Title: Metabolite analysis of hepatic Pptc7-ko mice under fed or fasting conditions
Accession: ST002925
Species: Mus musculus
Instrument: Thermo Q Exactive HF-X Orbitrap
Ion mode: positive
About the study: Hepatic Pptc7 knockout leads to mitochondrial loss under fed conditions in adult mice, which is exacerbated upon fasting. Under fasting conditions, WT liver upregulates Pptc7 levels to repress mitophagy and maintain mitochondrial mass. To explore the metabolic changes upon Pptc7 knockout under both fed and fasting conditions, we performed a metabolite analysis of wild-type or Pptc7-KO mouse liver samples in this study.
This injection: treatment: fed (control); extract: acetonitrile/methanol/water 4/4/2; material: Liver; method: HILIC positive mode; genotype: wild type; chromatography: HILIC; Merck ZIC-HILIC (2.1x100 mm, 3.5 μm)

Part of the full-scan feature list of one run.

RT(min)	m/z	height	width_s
7.02	862.629	1.3e6	6
7.02	826.533	1.0e6	8
7.02	157.133	9.4e5	13
7.02	222.135	8.2e5	9
7.02	231.170	7.9e5	31
7.02	134.043	7.4e5	12
7.02	870.540	7.2e5	7
7.02	818.604	6.9e5	5
7.02	800.992	5.2e5	2
7.02	819.065	5.0e5	5
7.02	842.563	4.7e5	9
7.02	820.619	4.3e5	6
7.02	817.050	4.2e5	3
7.03	297.126	6.5e5	10
7.03	170.092	4.6e5	34
7.03	829.051	3.9e5	5
7.03	174.149	1.4e6	20
7.03	363.300	1.1e6	12
7.03	111.519	4.1e5	25
7.03	90.055	3.8e5	17
7.04	820.582	4.4e6	7
7.04	838.628	1.9e6	7
7.04	858.592	1.6e6	7
7.04	794.604	1.4e6	7
7.04	848.613	1.2e6	6
7.04	848.553	1.1e6	7
7.04	766.572	9.0e5	6
7.04	863.634	8.5e5	4
7.04	806.058	7.3e5	13
7.04	847.538	5.0e5	7
7.04	205.086	5.0e5	14
7.04	125.000	4.1e5	10
7.05	796.582	4.1e6	7
7.05	844.524	3.5e6	9
7.05	476.300	1.1e6	8
7.05	824.615	9.7e5	8
7.05	140.010	3.7e5	8
7.06	818.566	1.8e6	7
7.06	360.075	1.1e6	9
7.06	792.588	8.1e5	7
7.06	790.572	6.4e5	6
7.06	207.086	5.9e5	11
7.06	127.123	3.7e5	18
7.08	86.097	2.7e6	5
7.08	794.565	2.4e6	9
7.08	599.502	1.8e6	5
7.08	133.051	9.3e5	11
7.08	189.059	7.1e5	9
7.08	808.063	7.0e5	2
7.08	816.547	6.9e5	4
7.08	277.212	6.9e5	9
7.08	759.931	6.3e5	5
7.08	805.051	5.7e5	14
7.09	820.522	2.7e6	10
7.09	792.551	2.5e6	8
7.09	802.534	2.4e6	9
7.09	800.615	1.7e6	6
7.09	795.608	9.2e5	8
7.09	74.061	6.2e5	25
7.10	768.552	2.0e6	7
7.10	329.243	6.2e5	9
7.10	860.541	4.4e5	11
7.10	414.215	3.6e5	29
7.11	130.123	4.2e6	6
7.11	192.138	1.4e6	6
7.11	768.588	1.1e6	7
7.11	793.052	7.1e5	4
7.11	747.606	4.0e5	8
7.12	770.568	3.0e6	7
7.12	118.123	3.0e6	2
7.12	815.632	1.6e6	7
7.12	822.536	1.2e6	4
7.12	770.060	4.9e5	4
7.12	742.536	4.5e5	4
7.12	796.072	4.2e5	5
7.12	185.076	3.7e5	9
7.12	364.303	3.4e5	10
7.13	746.567	3.2e6	6
7.13	824.553	1.6e6	7
7.13	601.517	1.0e6	3
7.13	862.552	7.4e5	6
7.13	603.533	6.8e5	3
7.13	101.108	6.2e5	15
7.13	259.201	4.9e5	9
7.13	837.544	4.5e5	3
7.13	482.323	3.4e5	18
7.15	88.112	1.5e6	13
7.15	289.211	1.2e6	9
7.15	190.052	7.8e5	8
7.15	794.507	5.9e5	5
7.15	757.206	4.0e5	2
7.15	754.536	4.0e6	9
7.15	575.502	2.1e6	4
7.15	276.191	1.8e6	11
7.15	782.058	1.4e6	4
7.15	781.052	1.2e6	5
7.15	752.522	1.0e6	6
7.15	332.096	9.2e5	5
7.15	746.604	8.9e5	7
7.15	720.552	8.5e5	6
7.15	836.544	7.3e5	5
7.15	795.066	6.7e5	6
7.15	707.540	5.1e5	5
7.16	131.081	1.1e6	8
7.16	148.042	1.0e6	10
7.16	766.535	6.6e5	5
7.16	334.294	5.9e5	6
7.16	770.507	4.6e5	2
7.16	857.512	4.3e5	2
7.16	360.201	4.0e5	3
7.17	194.121	6.6e5	7
7.17	178.072	4.9e5	17
7.17	233.186	4.2e5	6
7.17	138.102	3.4e5	7
7.18	865.526	3.1e6	4
7.18	307.043	1.9e6	4
7.18	685.435	1.7e6	13
7.18	867.542	1.5e6	4
7.18	706.536	1.3e6	5
7.18	112.112	1.3e6	13
7.18	913.527	1.2e6	7
7.18	184.133	1.2e6	8
7.18	212.118	1.0e6	13
7.18	262.191	9.8e5	20
7.18	155.118	7.6e5	11
7.18	881.502	6.8e5	4
7.18	230.186	6.4e5	5
7.18	98.096	6.0e5	8
7.18	166.134	5.9e5	8
7.18	172.133	5.1e5	12
7.18	234.206	4.8e5	17
7.18	158.117	4.4e5	7
7.18	764.535	4.2e5	7
7.18	478.292	3.9e5	11
7.18	852.551	3.8e5	5
7.18	87.092	3.8e5	11
7.18	128.107	3.6e5	9
7.18	627.533	3.6e5	4
7.18	100.076	3.5e5	13
7.18	210.160	3.5e5	12
7.18	848.553	3.5e5	4
7.18	728.520	3.4e5	5
7.19	102.092	3.9e6	13
7.19	74.097	1.8e6	5
7.19	143.118	1.4e6	12
7.19	188.110	1.2e6	9
7.19	889.526	1.0e6	7
7.19	98.072	9.6e5	13
7.19	234.152	8.5e5	8
7.19	265.158	8.2e5	8
7.19	893.557	7.2e5	5
7.19	146.154	6.6e5	5
7.19	191.125	6.0e5	7
7.19	128.143	5.2e5	14
7.19	526.292	5.0e5	11
7.19	154.097	4.8e5	9
7.19	184.144	4.7e5	10
7.19	109.076	4.3e5	15
7.20	221.169	6.6e5	13
7.20	173.128	3.9e5	7
7.21	130.086	3.2e6	8
7.21	197.164	5.5e5	10
7.21	88.051	5.0e5	9
7.21	99.081	3.8e5	13
7.21	165.113	3.6e5	10
7.21	180.105	3.5e5	8
7.22	165.138	2.0e6	7
7.22	132.102	1.7e6	11
7.22	148.112	8.7e5	8
7.22	100.112	7.6e5	13
7.22	234.077	4.0e5	8
7.23	172.115	3.1e6	9
7.23	137.107	1.1e6	12
7.23	127.087	6.0e5	9
7.23	176.128	4.8e5	8
7.23	177.138	1.4e6	11
7.23	192.944	6.2e5	8
7.23	180.149	5.9e5	13
7.23	101.071	5.8e5	12
7.23	277.921	4.8e5	8
7.23	163.123	4.2e5	15
7.23	666.383	4.1e5	3
7.24	116.107	4.1e6	13
7.24	111.092	2.9e6	8
7.24	107.967	2.5e6	9
7.24	148.993	2.3e6	9
7.25	158.154	4.4e6	11
7.25	534.303	5.0e5	11
7.25	134.096	4.4e5	13
7.25	344.098	3.8e5	10
7.26	190.020	3.4e5	11
7.27	255.219	4.4e6	11
7.27	144.138	2.5e6	9
7.27	751.524	2.1e6	12
7.27	454.292	1.0e6	22
7.27	150.095	1.0e6	11
7.27	236.175	9.9e5	10
7.27	151.123	8.0e5	13
7.27	162.149	7.6e5	11
7.27	110.097	7.5e5	11
